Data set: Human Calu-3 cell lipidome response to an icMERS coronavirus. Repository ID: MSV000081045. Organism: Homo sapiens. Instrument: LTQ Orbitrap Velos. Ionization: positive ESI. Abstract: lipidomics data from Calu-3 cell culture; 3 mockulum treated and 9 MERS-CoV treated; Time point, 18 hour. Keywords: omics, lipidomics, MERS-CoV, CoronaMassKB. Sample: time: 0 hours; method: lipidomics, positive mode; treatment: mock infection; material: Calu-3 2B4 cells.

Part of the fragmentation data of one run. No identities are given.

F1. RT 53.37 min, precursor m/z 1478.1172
758.6869:100 720.7000:81 734.6786:13 772.7203:12 941.7257:6 1419.1603:5 903.7533:4

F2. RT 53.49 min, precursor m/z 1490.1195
758.6589:100 732.6047:96 772.6638:14 746.6558:14 941.6519:7 1431.0974:7 915.7150:6

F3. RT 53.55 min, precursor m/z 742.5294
184.0735:100 601.5107:27 146.9819:22 314.2774:15 537.4880:12 559.4696:11 313.2739:11 315.2803:7 95.0853:4

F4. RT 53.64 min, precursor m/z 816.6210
631.6535:100 605.6167:42 675.6311:20 758.6638:16 757.6686:10 718.5782:8 630.6788:6 184.0960:5 629.6750:5

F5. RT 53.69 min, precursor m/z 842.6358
657.6252:100 784.7312:31 183.9805:25 656.6942:18 655.7559:11 783.5550:7 631.6727:5

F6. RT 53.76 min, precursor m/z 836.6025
651.6350:100 184.0266:55 185.0407:15 186.1177:5 749.7375:4

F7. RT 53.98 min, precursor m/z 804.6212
605.6517:100 746.6631:35 649.6308:19 745.5779:18

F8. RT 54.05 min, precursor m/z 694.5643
184.0733:100 185.0769:26 186.0777:11

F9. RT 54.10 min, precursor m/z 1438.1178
692.6948:100 746.6866:82 760.7039:18 691.8367:14 747.6921:13 706.7292:12 929.7351:11 690.6566:9 1379.2606:5

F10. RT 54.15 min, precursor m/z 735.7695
368.3888:100 369.3918:95 184.0733:32 387.2891:30 361.2740:16 350.2457:6 376.2619:5 185.0765:5

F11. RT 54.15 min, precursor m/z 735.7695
369.4530:100 376.3279:21 350.3146:15 387.3345:7 718.6722:6 361.4243:5

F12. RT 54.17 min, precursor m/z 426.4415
259.3052:100 370.4169:86 174.9485:59 396.6706:58 157.1491:55 391.4794:51 285.3563:49 398.6782:42 307.0500:39 104.0378:34 366.3867:33 269.2927:32 123.1208:31 192.1565:30 101.1039:29 125.0898:27 314.3360:26 318.1732:25 299.3233:25 374.3952:22 246.1942:20 95.0483:18 179.1537:17 304.3371:17 395.8554:17 385.2487:16 315.3344:15 187.2346:15 119.0917:15 258.1652:13 286.3283:11 340.2603:11 129.1041:10 231.2339:10

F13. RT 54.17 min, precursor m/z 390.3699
390.3709:100 292.3002:45 158.2003:4 372.1026:4 123.0791:4 299.1174:4 363.4004:3 202.0960:3 101.9708:3 96.0895:3

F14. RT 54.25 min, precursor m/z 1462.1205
746.6481:100 716.6703:82 760.6790:13 730.7456:12 929.7401:7 1403.1858:5 899.7881:4

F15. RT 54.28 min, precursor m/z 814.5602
207.9981:100 673.5156:69 184.0733:61 754.4857:37 164.0083:34 755.4938:29 771.4923:26 651.5341:23 606.5533:22 120.9660:22 629.5493:17 146.9818:17 630.4933:16 628.5347:12 209.0019:10 607.5568:10 631.5020:10 716.4750:8 185.0769:6 715.5641:5 210.0018:4

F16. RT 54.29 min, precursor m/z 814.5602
629.6071:100 771.5466:13 754.5958:13 755.5888:11 673.6000:10

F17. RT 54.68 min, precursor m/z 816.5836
631.7357:100 184.0263:92 757.6791:63 756.6746:24 550.4871:14 675.6794:14 605.6680:8 718.7449:7

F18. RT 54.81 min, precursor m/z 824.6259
639.7530:100 766.7840:57 184.0367:55 625.6428:35 742.8114:20 765.5272:18 186.1009:15 185.0430:12 222.0277:11 806.8229:10 641.5395:9 627.6746:9 464.5294:7 262.0922:5 726.7527:5 737.7114:4

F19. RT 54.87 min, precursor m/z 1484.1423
718.6927:100 766.6688:78 719.6781:48 767.6805:43 780.6887:15 732.6432:11 949.8290:8 781.7307:7 1426.2495:6 733.7491:6 717.8370:5 901.7654:4

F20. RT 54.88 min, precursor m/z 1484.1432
718.6941:100 766.6845:80 780.7159:12 732.7109:10 767.6964:10 949.7743:9 717.7599:8 716.7109:6 1425.2399:6

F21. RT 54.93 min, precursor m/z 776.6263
391.3700:100 390.3632:76 392.3629:55 386.3589:33 591.6699:32 758.6853:27 387.3587:26 577.6562:22 385.3582:17 635.6733:10 184.0313:9

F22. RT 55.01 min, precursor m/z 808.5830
183.9932:100 748.6096:43 749.5867:15 624.5899:7

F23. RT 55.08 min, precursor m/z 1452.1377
718.6631:100 734.6680:70 748.6370:16 732.7103:12 917.7351:10 717.9489:9 735.6863:5 1393.0626:5 716.7523:4 901.7277:4

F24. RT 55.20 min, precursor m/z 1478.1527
718.6400:100 760.6301:74 744.6489:32 734.6404:22 774.7251:13 732.6328:13 943.7456:10 717.8011:7 1419.0875:7 743.7039:5 761.5850:5 735.6636:5 716.6409:4

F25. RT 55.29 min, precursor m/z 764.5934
184.0734:100 186.0777:42 185.0770:41 187.0811:9 124.9998:4

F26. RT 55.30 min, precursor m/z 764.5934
184.0067:100 185.0035:43 186.0208:40 187.0067:8 705.7008:4

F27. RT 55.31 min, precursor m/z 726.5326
365.2895:100 364.3112:88 366.2841:43 708.6127:35 362.3103:32 707.6284:24 361.3119:21 363.3158:20 601.7121:5

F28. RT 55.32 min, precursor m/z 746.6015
183.9814:100 703.5261:71 184.9556:18 605.5527:12 623.5678:6 386.2643:5 185.9460:4

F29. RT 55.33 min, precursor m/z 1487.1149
718.7340:100 744.8990:97 719.7062:72 768.8110:66 769.8226:61 745.8094:55 723.6101:30 951.9109:26 1428.2562:25 727.7632:24 757.6433:22 743.6986:21 1443.3699:21 742.7196:20 868.0197:17 758.7416:16 782.9525:16 795.4971:12 784.0394:11 926.0126:10 733.6831:9 726.9338:7 544.5850:6 741.0851:6 770.4652:5 732.8362:4

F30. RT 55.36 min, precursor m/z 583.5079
279.2529:100 565.5756:33 269.2062:22 491.5526:18 285.1795:13 267.2555:9 203.1244:8 425.4615:6 261.2686:5 171.0313:5 277.2502:4 271.2116:4 135.0120:4

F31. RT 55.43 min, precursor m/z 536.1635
281.0513:100 299.0619:74 415.0371:54 149.0449:48 344.9768:18 341.0179:16 221.0845:14 326.9661:13 147.0658:13 359.0288:12 223.0638:10 167.0556:6 239.0952:5

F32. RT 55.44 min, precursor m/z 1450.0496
725.6288:100 724.5900:87 760.6366:64 364.2967:38 947.0697:34 726.7062:23 690.9519:23 947.9176:22 365.3641:18 744.7604:14 583.6385:13 706.8323:11 706.1760:9 585.7528:9 943.7186:8 361.3681:8 584.7128:7 362.1967:6 707.7375:6 366.4241:5 420.4317:4 948.8806:4 485.3849:4

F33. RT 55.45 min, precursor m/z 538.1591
283.0482:100 149.0448:94 281.0511:86 301.0590:79 417.0347:69 299.0617:61 282.0517:37 300.0624:32 346.9739:29 147.0656:25 151.0418:23 343.0150:19 221.0842:16 361.0264:16 328.9637:15 344.9758:13 223.0676:12 415.0355:11 167.0556:9 416.0366:9 326.9643:8 345.9785:8 150.0432:7 225.0557:7 327.9644:6 222.0862:6 359.0287:5 341.0172:5 342.0176:4 239.0938:4

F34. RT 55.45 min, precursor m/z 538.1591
521.1976:100 505.2103:42 520.3052:32 283.0736:12 504.4298:12 281.0773:11 282.0819:7

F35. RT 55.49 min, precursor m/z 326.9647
326.9655:100 98.9840:1 311.9418:1

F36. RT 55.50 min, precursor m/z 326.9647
250.9716:100 267.3161:9 253.2534:7 265.1928:6 308.3576:5 285.1841:4

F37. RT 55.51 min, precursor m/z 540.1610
283.0483:100 301.0588:77 419.0326:69 149.0448:63 151.0415:47 285.0455:40 284.0485:40 303.0562:35 281.0512:30 282.0513:28 417.0355:26 302.0588:22 300.0616:22 418.0338:22 299.0616:21 346.9744:18 348.9716:18 147.0654:14 343.0154:13 150.0437:13 223.0796:12 347.9736:12 225.0605:12 328.9624:12 363.0238:11 149.0620:11 330.9618:11 345.0125:11 361.0266:10 167.0551:9 221.0848:8 329.9636:7 362.0245:6 169.0520:6 344.0154:5 222.0844:5

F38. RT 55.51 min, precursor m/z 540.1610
523.2188:100 507.1701:43 283.0670:10 522.3322:7 285.0708:5

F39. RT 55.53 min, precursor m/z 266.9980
224.9791:100

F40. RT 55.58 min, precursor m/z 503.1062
149.0448:100 281.0511:77 299.0617:54 344.9765:40 326.9659:26 147.0656:25 221.0843:22 167.0555:14 341.0179:12 239.0952:8 415.0367:8 359.0286:8 324.9868:4
